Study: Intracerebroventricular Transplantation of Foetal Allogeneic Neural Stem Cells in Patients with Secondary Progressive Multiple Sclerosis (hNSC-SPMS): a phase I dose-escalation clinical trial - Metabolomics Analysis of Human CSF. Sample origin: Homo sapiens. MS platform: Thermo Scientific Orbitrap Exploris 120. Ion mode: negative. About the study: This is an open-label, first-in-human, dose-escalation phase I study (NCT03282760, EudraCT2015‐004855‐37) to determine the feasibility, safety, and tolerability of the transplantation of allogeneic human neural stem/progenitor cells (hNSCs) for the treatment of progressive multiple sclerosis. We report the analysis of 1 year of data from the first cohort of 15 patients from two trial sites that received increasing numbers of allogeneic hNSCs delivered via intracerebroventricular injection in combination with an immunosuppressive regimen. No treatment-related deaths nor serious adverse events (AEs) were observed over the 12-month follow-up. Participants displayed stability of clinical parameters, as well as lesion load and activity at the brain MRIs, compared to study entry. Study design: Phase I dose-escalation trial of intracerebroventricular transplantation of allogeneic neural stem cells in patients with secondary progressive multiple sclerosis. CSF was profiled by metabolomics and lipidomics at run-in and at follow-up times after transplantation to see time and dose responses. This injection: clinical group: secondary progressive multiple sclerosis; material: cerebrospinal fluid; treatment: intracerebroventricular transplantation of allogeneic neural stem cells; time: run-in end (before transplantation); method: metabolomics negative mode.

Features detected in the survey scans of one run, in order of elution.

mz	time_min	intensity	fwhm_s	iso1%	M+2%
240.0772	3.12	8.6e4	5	-	-
301.0232	3.12	7.3e4	2	-	-
443.2599	3.12	6.5e4	6	-	-
237.0986	3.12	6.4e4	11	-	-
491.3590	3.12	4.0e5	1	23	-
467.3145	3.12	3.1e5	2	20	34
551.1299	3.12	3.0e5	1	44	34
87.0088	3.12	1.4e5	23	-	-
300.0258	3.12	1.3e5	1	-	-
521.1007	3.12	1.2e5	1	-	-
366.2221	3.12	9.4e4	7	-	-
160.8679	3.12	6.8e4	5	-	-
156.9123	3.12	6.3e4	9	-	-
614.1254	3.13	3.8e5	2	47	32
591.1002	3.13	1.8e5	2	-	-
599.5256	3.13	1.4e5	2	-	-
389.0403	3.13	1.4e5	1	-	-
519.1039	3.13	1.2e5	2	-	-
873.1427	3.13	1.0e5	2	-	-
121.0296	3.13	8.8e4	5	-	-
516.3910	3.13	6.3e4	5	-	-
524.1117	3.13	2.2e5	11	-	-
441.2630	3.13	1.5e5	12	31	-
687.5781	3.13	1.3e5	1	-	-
799.0694	3.13	9.2e4	3	-	-
801.0671	3.13	6.7e4	2	-	-
221.0669	3.13	6.3e4	11	-	-
337.2362	3.14	9.7e5	3	17	-
595.1019	3.14	8.1e5	2	49	28
658.0975	3.14	2.3e5	2	40	26
871.1437	3.14	1.1e5	1	-	-
291.2001	3.14	7.7e4	14	-	-
179.0350	3.14	7.1e4	9	-	-
783.0735	3.14	6.4e4	4	-	-
729.6255	3.14	1.1e6	2	51	9
533.4552	3.14	9.1e5	2	37	8
631.0785	3.14	8.0e5	2	46	60
417.3406	3.14	6.9e5	5	30	-
275.0544	3.14	6.7e5	10	8	42
495.3180	3.14	6.4e5	2	18	-
341.1740	3.14	5.3e5	10	-	-
313.1916	3.14	4.3e5	3	24	45
419.1515	3.14	2.4e5	10	-	-
561.4377	3.14	2.3e5	2	42	-
536.3809	3.14	2.2e5	10	34	-
323.2204	3.14	1.7e5	2	-	-
807.6029	3.14	1.6e5	2	51	-
717.3566	3.14	1.5e5	2	53	-
613.5597	3.14	1.4e5	2	56	-
421.1483	3.14	1.4e5	2	-	-
393.2960	3.14	1.2e5	6	-	-
789.5920	3.14	1.2e5	2	71	-
340.2104	3.14	1.2e5	2	-	-
721.1279	3.14	1.1e5	2	48	88
897.8133	3.14	1.0e5	2	61	-
168.9894	3.14	8.0e4	9	-	-
874.1440	3.14	7.6e4	1	-	-
661.5266	3.14	7.1e4	1	-	-
838.1613	3.14	7.1e4	3	-	-
276.0538	3.14	6.8e4	7	-	-
670.3002	3.14	6.2e4	6	-	-
511.4733	3.14	1.0e6	1	36	-
167.8367	3.14	2.4e5	18	-	-
161.9136	3.14	2.1e5	9	-	-
169.8337	3.14	1.9e5	11	-	-
99.9257	3.14	1.9e5	20	-	-
291.2097	3.14	1.7e5	2	-	-
103.0037	3.14	1.3e5	8	-	-
663.5054	3.14	1.3e5	2	-	-
395.1507	3.14	1.2e5	2	-	-
340.2034	3.14	9.4e4	11	-	-
485.2710	3.14	9.2e4	5	-	-
128.0353	3.14	7.1e4	12	-	-
655.4562	3.14	7.1e4	4	-	-
114.0197	3.14	6.5e4	5	-	-
435.2965	3.14	6.2e4	1	-	-
301.2385	3.15	1.5e5	2	-	-
248.5817	3.15	1.4e5	4	-	-
171.8320	3.15	9.1e4	1	-	-
163.0400	3.15	7.8e4	2	-	-
927.3400	3.15	4.4e5	1	64	54
792.0332	3.15	1.7e5	1	41	-
93.0206	3.15	1.3e5	3	-	-
792.3767	3.15	8.2e4	1	-	-
130.9573	3.15	8.2e4	6	-	-
160.9374	3.15	8.2e4	3	-	-
224.8035	3.15	7.2e4	2	-	-
424.0741	3.15	6.2e4	5	-	-
731.1210	3.16	1.1e6	1	58	46
789.0355	3.16	5.8e5	2	61	56
717.1053	3.16	2.2e5	2	65	50
311.2956	3.16	1.7e5	3	23	-
582.1409	3.16	8.9e4	4	-	-
526.1088	3.16	8.5e4	5	-	-
917.0596	3.16	6.8e4	1	80	-
953.1230	3.16	7.4e4	4	-	-
954.1232	3.16	7.2e4	8	80	-
242.1761	3.16	6.3e4	3	-	-
133.9918	3.16	6.2e4	10	-	-
897.1533	3.17	1.2e5	2	44	-
298.1564	3.17	8.5e4	14	-	-
128.9330	3.17	6.9e4	5	-	-
958.1504	3.17	1.1e5	3	-	-
367.2695	3.17	7.5e4	10	-	-
929.1327	3.18	5.1e5	3	88	95
595.1562	3.18	7.1e5	3	50	31
893.1561	3.18	6.2e5	3	70	-
445.0848	3.18	5.7e5	4	32	22
65.0145	3.18	4.8e5	5	-	-
92.9280	3.18	2.3e5	12	-	-
896.1547	3.18	2.1e5	3	-	-
581.1405	3.18	1.6e5	5	-	-
956.1511	3.18	1.3e5	4	-	-
598.1308	3.18	2.9e5	4	39	29
116.9724	3.18	2.7e5	14	-	-
957.1525	3.18	1.2e5	3	-	-
149.0608	3.18	8.9e4	5	-	-
110.9758	3.18	7.8e4	10	-	-
222.1248	3.18	7.6e4	10	-	-
647.1274	3.18	6.3e4	5	-	-
611.5441	3.19	4.4e5	2	40	-
745.1187	3.19	3.2e5	2	60	46
363.2518	3.19	1.9e5	2	-	-
655.0687	3.19	1.1e5	2	54	40
785.0920	3.19	9.1e4	1	-	-
339.2070	3.19	7.0e4	2	-	-
817.1583	3.19	6.4e4	7	-	-
365.2185	3.19	6.2e5	11	14	-
595.1017	3.19	2.9e5	2	-	-
781.0949	3.19	2.3e5	2	64	69
377.2365	3.19	2.1e5	2	16	-
501.0860	3.19	1.6e5	11	-	-
808.1141	3.19	8.8e4	2	-	-
755.6411	3.19	8.4e4	2	58	-
159.0663	3.19	7.2e4	9	-	-
176.8842	3.19	7.0e4	9	-	-
524.1348	3.19	6.4e4	10	-	-
872.1457	3.19	6.3e4	4	-	-
337.3114	3.20	1.4e5	3	29	-
158.8710	3.20	1.0e5	14	-	-
343.1710	3.20	2.0e5	10	-	-
163.0401	3.20	7.5e4	4	-	-
83.0251	3.20	6.9e4	7	-	-
631.0785	3.21	7.0e5	2	50	63
305.1974	3.21	4.6e5	11	13	-
655.1231	3.21	4.1e5	2	52	33
857.0930	3.21	3.7e5	2	79	88
425.1855	3.21	1.2e5	5	-	-
227.2017	3.21	9.1e4	11	-	-
214.8593	3.21	7.3e4	4	-	-
342.1778	3.21	6.4e4	5	-	-
822.1172	3.21	1.2e5	2	-	-
875.1433	3.21	7.2e4	7	-	-
884.1123	3.21	7.0e4	1	-	-
137.8919	3.21	7.0e4	11	-	-
121.9440	3.21	6.5e4	11	-	-
301.0233	3.21	6.1e4	2	-	-
78.9189	3.22	4.1e5	2	-	-
351.2028	3.22	7.9e4	5	-	-
136.8917	3.22	5.5e5	18	-	-
685.1154	3.22	2.5e5	2	68	48
135.8948	3.22	1.9e5	15	-	-
374.0442	3.22	1.4e5	5	-	-
160.9375	3.22	1.0e5	7	-	-
339.3268	3.22	8.7e4	5	-	-
180.0336	3.23	1.4e5	13	-	-
172.9579	3.23	1.1e5	3	-	-
78.9189	3.23	4.7e5	16	-	-
639.5573	3.23	3.5e5	1	38	-
653.4590	3.23	1.5e5	7	59	41
652.1038	3.24	8.0e5	2	29	13
400.3069	3.24	7.9e5	2	22	-
126.9647	3.24	7.8e5	80	-	-
587.3394	3.24	6.1e5	3	38	41
377.0038	3.24	6.0e5	2	-	-
677.5497	3.24	4.3e5	3	49	42
613.5413	3.24	3.8e5	2	42	-
443.2421	3.24	2.7e5	2	-	-
567.0884	3.24	1.6e5	2	-	-
569.3287	3.24	1.4e5	2	42	-
617.4820	3.24	1.4e5	3	44	-
641.5725	3.24	1.3e5	2	-	-
477.2888	3.24	1.2e5	1	-	-
715.6094	3.24	9.4e4	1	-	-
725.1256	3.24	8.7e4	1	-	-
284.2676	3.24	7.7e4	6	-	-
443.2593	3.24	7.2e4	2	-	-
470.2609	3.24	6.3e4	3	-	-
731.0665	3.24	8.2e5	2	53	39
657.1384	3.24	3.1e5	2	41	-
731.1208	3.24	2.9e5	2	37	-
539.0935	3.24	2.0e5	2	-	-
746.1376	3.24	1.1e5	2	-	-
701.1642	3.24	9.8e4	2	-	-
190.8847	3.24	8.2e4	8	-	-
445.2391	3.25	1.1e5	2	-	-
823.1151	3.25	1.1e5	3	-	-
198.9317	3.25	8.7e4	3	-	-
134.0472	3.25	6.2e4	13	-	-
729.0688	3.25	5.9e5	2	60	-
669.1206	3.25	3.2e5	2	57	-
509.0643	3.25	2.8e5	2	44	-
378.0033	3.25	1.5e5	2	-	-
717.1049	3.25	1.2e5	2	-	-
603.0861	3.25	1.2e5	2	-	-
418.3438	3.25	8.3e4	2	-	-
599.0606	3.25	8.1e4	2	-	-
789.0358	3.26	4.4e5	2	76	47
256.8463	3.26	1.8e5	2	-	-
135.0425	3.26	1.1e5	4	-	-
669.2986	3.26	1.0e5	11	-	-
614.3582	3.26	9.1e4	11	-	-
112.0153	3.26	8.9e4	1	-	-
680.5499	3.26	7.3e4	4	-	-
744.1947	3.26	1.1e5	3	-	-
366.2685	3.27	3.6e5	2	-	-
391.3147	3.27	2.4e5	3	-	-
681.2207	3.27	7.0e4	1	-	-
857.0931	3.27	4.6e5	1	68	89
147.0187	3.27	6.9e4	9	-	-
688.1682	3.28	2.4e5	4	38	-
801.1082	3.28	2.1e5	2	-	-
821.1169	3.28	1.8e5	2	-	-
802.1089	3.28	2.5e5	3	-	-
159.9425	3.28	1.1e5	4	-	-
523.1342	3.28	1.0e5	2	-	-
74.9906	3.29	4.3e5	1	-	-
640.1293	3.29	2.0e5	3	58	-
161.9136	3.29	1.5e5	2	-	-
636.1283	3.29	1.4e5	2	-	-
534.3546	3.29	7.1e4	1	-	-
803.1061	3.29	7.6e5	3	54	58
956.1516	3.29	5.9e5	3	87	55
159.9393	3.29	4.3e5	16	-	-
639.1278	3.29	2.9e5	4	-	-
898.1535	3.29	1.9e5	1	-	-
115.0037	3.29	1.6e5	4	-	-
132.9002	3.29	9.9e4	14	-	-
655.1236	3.30	1.4e6	2	56	31
299.0265	3.30	3.2e5	3	-	-
593.3733	3.30	2.6e5	2	-	-
751.1642	3.30	2.5e5	4	-	-
735.1440	3.30	2.3e5	3	54	90
146.9660	3.30	1.9e5	3	-	-
702.5975	3.30	1.8e5	3	-	-
389.0942	3.30	1.4e5	2	-	-
617.4819	3.30	1.3e5	2	-	-
143.9914	3.30	9.6e4	4	-	-
141.0169	3.30	1.4e6	4	-	-
74.9907	3.30	9.7e5	2	-	-
387.0972	3.30	6.2e5	2	-	-
150.0091	3.30	5.7e5	2	-	-
447.0644	3.30	4.9e5	3	32	-
669.1749	3.30	4.3e5	2	62	41
93.0013	3.30	4.2e5	2	-	-
277.0514	3.30	4.0e5	3	-	-
92.9280	3.30	3.7e5	2	-	-
419.1515	3.30	3.0e5	2	-	-
316.0572	3.30	2.0e5	2	-	-
641.1064	3.30	1.4e5	2	-	-
875.1447	3.30	1.4e5	2	-	-
597.0829	3.30	1.3e5	3	-	-
146.0346	3.30	9.6e4	5	-	-
276.0539	3.30	9.0e4	2	-	-
275.0544	3.31	1.3e6	2	-	-
225.0620	3.31	1.3e6	2	-	-
299.0987	3.31	5.5e5	2	-	-
119.9470	3.31	4.4e5	2	-	-
897.1536	3.31	3.5e5	3	-	-
467.2865	3.31	3.4e5	2	-	-
652.1589	3.31	3.1e5	2	42	-
94.9251	3.31	2.9e5	2	-	-
99.9258	3.31	2.6e5	5	-	-
579.0704	3.31	2.4e5	3	-	-
317.0549	3.31	2.0e5	2	-	-
121.9440	3.31	1.9e5	2	-	-
611.3833	3.31	1.8e5	1	-	-
226.0615	3.31	1.8e5	2	-	-
580.0706	3.31	1.8e5	2	-	-
301.0410	3.31	1.6e5	2	-	-
217.8539	3.31	1.4e5	4	-	-
114.9493	3.31	1.3e5	4	-	-
243.0534	3.31	1.3e5	2	-	-
759.1690	3.31	1.2e5	3	-	-
822.1666	3.31	1.1e5	3	-	-
795.1472	3.31	5.1e5	2	71	76
710.0744	3.31	1.5e5	2	-	-
799.1441	3.31	1.4e5	2	-	-
93.0189	3.32	7.1e5	1	-	-
669.1208	3.32	4.4e5	3	69	51
685.1155	3.32	2.5e5	2	-	-
686.1162	3.32	2.0e5	2	-	-
599.5441	3.32	1.8e5	2	-	-
723.0898	3.32	1.6e5	1	-	-
743.6415	3.32	1.5e5	2	-	-
667.1413	3.32	1.3e5	3	-	-
80.9169	3.32	6.1e5	25	-	-
65.0145	3.32	5.3e5	1	-	-
301.0058	3.32	5.2e5	2	-	-
581.1406	3.32	5.0e5	2	48	-
103.0037	3.32	1.3e5	4	-	-
118.0159	3.32	1.3e5	21	-	-
214.8594	3.32	1.1e5	2	-	-
823.1665	3.32	1.1e5	3	-	-
216.8538	3.32	4.2e5	6	-	-
523.0621	3.32	4.1e5	2	34	-
519.1036	3.32	2.6e5	1	-	-
463.0956	3.32	2.3e5	2	-	-
491.0903	3.32	1.9e5	2	-	-
171.8320	3.32	6.5e4	3	-	-
449.0775	3.33	7.2e5	2	15	-
118.9328	3.33	3.2e5	20	-	-
433.0664	3.33	2.7e5	2	-	-
527.0878	3.33	2.2e5	1	-	-
161.9137	3.33	1.6e5	2	-	-
201.9061	3.33	1.6e5	6	-	-
660.0943	3.33	1.2e5	2	-	-
138.8601	3.33	7.0e4	2	-	-
631.0784	3.33	1.1e6	4	56	77
595.1021	3.33	6.7e5	2	49	39
367.2618	3.33	5.3e5	2	-	-
221.1214	3.33	3.4e5	2	-	-
658.0971	3.33	2.4e5	4	-	-
635.0732	3.33	2.3e5	3	-	-
87.0088	3.33	1.2e5	2	-	-
524.1119	3.33	1.2e5	2	-	-
375.2935	3.34	5.8e5	2	-	-
881.0850	3.34	6.6e4	1	-	-
824.1453	3.34	3.9e5	2	84	60
269.2486	3.35	4.4e5	4	-	-
627.5573	3.35	2.5e5	2	47	-
589.3359	3.35	2.2e5	2	-	-
653.4594	3.35	1.6e5	2	-	-
392.3097	3.35	9.3e4	2	-	-
198.9316	3.35	8.7e4	2	-	-
103.0401	3.35	7.9e4	3	-	-
534.4095	3.35	5.2e5	4	-	-
477.2891	3.35	2.5e5	3	-	-
535.4028	3.35	8.1e4	4	-	-
160.9375	3.35	7.4e4	6	-	-
613.5414	3.36	4.0e5	2	58	-
420.2960	3.36	1.2e5	1	-	-
785.6699	3.36	9.2e4	2	56	-
163.0401	3.36	8.5e4	4	-	-
729.5531	3.36	8.0e4	2	-	-
149.0609	3.36	7.5e4	5	-	-
677.4484	3.36	7.2e4	3	-	-
298.1564	3.36	6.9e4	4	-	-
156.9123	3.36	7.3e4	5	-	-
283.2643	3.36	1.3e6	2	20	-
473.3851	3.36	3.2e5	3	36	-
365.1642	3.36	1.8e5	4	-	-
611.3836	3.36	9.4e4	2	-	-
465.3072	3.36	7.7e4	4	-	-
683.5828	3.37	2.4e5	2	56	-
617.4821	3.37	2.0e5	3	55	-
831.6936	3.37	1.2e5	1	79	-
199.0071	3.37	7.7e4	3	-	-
507.3691	3.37	7.5e4	2	-	-
757.5660	3.37	6.4e4	2	-	-
655.0709	3.37	6.4e4	4	-	-
581.1040	3.37	7.3e5	4	47	27
443.2420	3.37	4.0e5	4	19	38
533.3518	3.37	3.2e5	3	36	-
701.5942	3.37	3.2e5	3	-	-
641.5728	3.37	2.9e5	2	61	-
594.3756	3.37	1.1e5	6	-	-
281.2487	3.37	1.0e5	3	-	-
561.3648	3.37	1.0e5	2	-	-
611.5259	3.37	9.6e4	3	-	-
407.2660	3.37	8.6e4	2	-	-
478.2924	3.37	8.1e4	3	-	-
732.0670	3.37	6.9e4	3	-	-
611.3295	3.37	6.8e4	4	-	-
567.0887	3.37	6.6e4	4	-	-
266.1513	3.37	6.4e4	4	-	-
149.0096	3.38	2.6e5	2	-	-
371.0658	3.38	2.3e5	2	-	-
569.3286	3.38	1.6e5	4	-	-
519.3907	3.38	1.5e5	5	-	-
884.1122	3.38	1.0e5	2	-	-
731.0665	3.38	9.2e4	3	-	-
835.1321	3.38	8.9e4	2	-	-
279.1636	3.38	6.8e4	10	-	-
587.3393	3.38	5.7e5	4	37	-
821.1165	3.38	4.8e5	2	75	56
677.5495	3.38	4.1e5	2	64	46
885.1128	3.38	1.0e5	1	-	-
590.3388	3.38	9.0e4	3	-	-
795.1471	3.39	7.6e5	2	72	82
857.0929	3.39	3.2e5	2	75	103
822.1663	3.39	2.6e5	1	71	49
441.2630	3.39	8.2e4	2	-	-
285.0832	3.39	6.1e4	4	-	-
93.0206	3.39	1.3e5	6	-	-
172.9579	3.39	1.1e5	5	-	-
146.0346	3.39	1.0e5	4	-	-
261.9846	3.39	8.3e4	6	-	-
631.0786	3.39	7.2e4	2	-	-
729.1778	3.40	3.8e5	4	-	-
